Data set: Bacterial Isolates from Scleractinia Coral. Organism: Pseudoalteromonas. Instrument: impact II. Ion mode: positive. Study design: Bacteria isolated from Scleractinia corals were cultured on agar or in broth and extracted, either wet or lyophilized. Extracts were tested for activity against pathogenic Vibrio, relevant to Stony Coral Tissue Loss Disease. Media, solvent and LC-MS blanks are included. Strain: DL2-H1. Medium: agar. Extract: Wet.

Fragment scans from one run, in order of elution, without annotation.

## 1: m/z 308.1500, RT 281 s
72.080 51
86.097 147
220.096 121
308.149 999

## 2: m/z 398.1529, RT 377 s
72.081 42
86.097 114
120.044 51
136.062 999
148.062 146
182.049 374
266.107 305
268.104 386
398.151 173

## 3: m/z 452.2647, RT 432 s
86.097 82
110.071 45
168.076 102
238.141 999
443.261 84
450.297 134
452.266 158

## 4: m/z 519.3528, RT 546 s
70.065 40
97.101 118
110.071 385
125.096 145
152.056 121
166.060 142
178.134 70
223.155 79
235.119 999
251.150 437
517.339 232
519.353 208

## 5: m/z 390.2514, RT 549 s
86.096 32
110.071 203
137.046 999

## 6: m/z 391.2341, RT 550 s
110.071 118
137.045 999
391.234 547

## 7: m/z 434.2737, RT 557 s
86.060 88
114.054 39
131.081 44
152.056 999
191.102 83
434.275 476

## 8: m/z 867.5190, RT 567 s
148.087 35
191.081 25
210.958 84
356.269 29
434.301 180
505.339 172
849.508 105
867.516 999

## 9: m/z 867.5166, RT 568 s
128.071 30
148.087 41
191.102 34
210.957 90
374.282 30
434.301 192
505.339 171
849.507 120
867.517 999

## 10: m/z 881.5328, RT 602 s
86.060 11
128.070 23
148.087 22
191.081 18
210.958 17
226.119 20
262.118 26
280.129 21
370.287 28
388.296 34
404.326 12
430.307 32
448.317 231
452.217 10
473.350 11
501.343 50
519.354 213
624.301 19
641.325 11
673.427 24
691.438 51
863.524 103
881.533 999

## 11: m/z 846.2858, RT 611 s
72.081 84
87.055 35
131.049 387
138.054 35
184.960 52
186.958 53
196.088 61
208.959 999
210.957 924
214.118 169
229.093 111
246.145 116
303.001 100
305.000 113
328.162 76
360.188 76
386.038 46
457.111 73
459.256 935
460.259 201
827.258 91
829.259 98
844.285 299
846.284 322

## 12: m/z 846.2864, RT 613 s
72.081 74
87.055 44
105.033 51
131.049 428
138.054 43
184.959 45
186.957 52
196.087 76
208.959 985
210.957 869
214.118 182
224.083 65
229.092 107
246.144 122
305.000 102
311.134 37
329.146 98
343.162 35
360.187 82
386.038 42
457.112 74
459.256 999
460.258 194
827.260 88
829.258 91
844.286 305
846.284 371

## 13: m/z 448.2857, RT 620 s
70.065 42
86.060 257
131.082 195
148.087 72
152.056 999
191.103 306
226.117 41
280.131 46
448.285 759

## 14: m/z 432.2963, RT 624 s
136.061 999
150.077 110
432.296 461

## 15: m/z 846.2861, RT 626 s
72.081 98
131.049 414
138.055 43
184.959 63
186.957 51
196.088 73
200.139 44
208.959 999
210.957 973
211.961 94
212.091 52
214.119 184
224.083 67
229.094 109
246.145 129
303.002 115
305.000 107
326.135 49
329.146 112
343.161 51
360.189 84
457.113 98
459.256 855
460.259 182
827.260 76
829.259 77
844.286 243
846.285 271

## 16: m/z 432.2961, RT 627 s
136.061 999
150.077 154
432.297 496

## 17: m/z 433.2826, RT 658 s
97.102 65
137.046 999
150.078 162
433.281 380

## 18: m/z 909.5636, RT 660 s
148.087 32
191.102 16
262.118 21
280.126 16
416.326 24
476.348 167
547.385 179
719.471 45
891.554 95
909.564 999

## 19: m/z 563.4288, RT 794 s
81.070 46
95.085 71
109.101 38
133.061 149
179.037 34
293.209 999
430.298 109
561.487 216

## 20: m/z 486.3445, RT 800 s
136.062 999
148.062 257
304.227 36
486.343 491

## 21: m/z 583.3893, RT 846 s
86.060 292
114.055 164
131.082 326
191.103 446
583.388 999

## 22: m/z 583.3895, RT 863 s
86.060 35
131.082 34
251.200 71
283.226 145
305.209 999
583.386 121

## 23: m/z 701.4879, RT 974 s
125.096 45
137.046 999
251.200 109
701.481 424

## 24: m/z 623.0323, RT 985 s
125.991 110
186.963 51
229.923 50
245.937 44
247.932 41
248.981 65
267.941 67
269.937 153
274.932 68
287.947 97
289.944 163
291.938 130
311.947 100
331.953 291
333.948 89
351.960 189
353.955 100
373.965 107
393.970 509
395.967 67
413.978 282
415.973 262
455.988 305
475.994 364
477.989 504
540.006 946
558.016 344
623.032 999

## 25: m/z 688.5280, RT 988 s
110.071 185
156.077 258
184.134 43
392.291 281
406.307 116
438.296 370
688.524 999

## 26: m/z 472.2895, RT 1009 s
81.071 35
109.102 41
164.016 999
216.138 186
440.262 132

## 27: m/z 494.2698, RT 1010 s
86.096 200
116.070 41
185.998 999
331.260 334
364.320 117
477.275 83

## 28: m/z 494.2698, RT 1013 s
86.097 119
185.998 999
280.264 85
331.260 416
364.320 49

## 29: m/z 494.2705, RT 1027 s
86.096 103
185.998 999
198.149 50
280.263 190
331.260 321

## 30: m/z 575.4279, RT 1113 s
305.208 641
323.220 126
575.427 999

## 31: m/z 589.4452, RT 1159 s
100.113 42
223.131 43
305.208 104
323.219 183
587.427 197
589.443 999

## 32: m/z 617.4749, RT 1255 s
335.219 298
349.235 47
617.474 999

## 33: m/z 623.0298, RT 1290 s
114.128 940
269.938 142
289.942 194
324.362 289
331.954 299
351.961 279
393.971 463
540.005 999
620.596 565
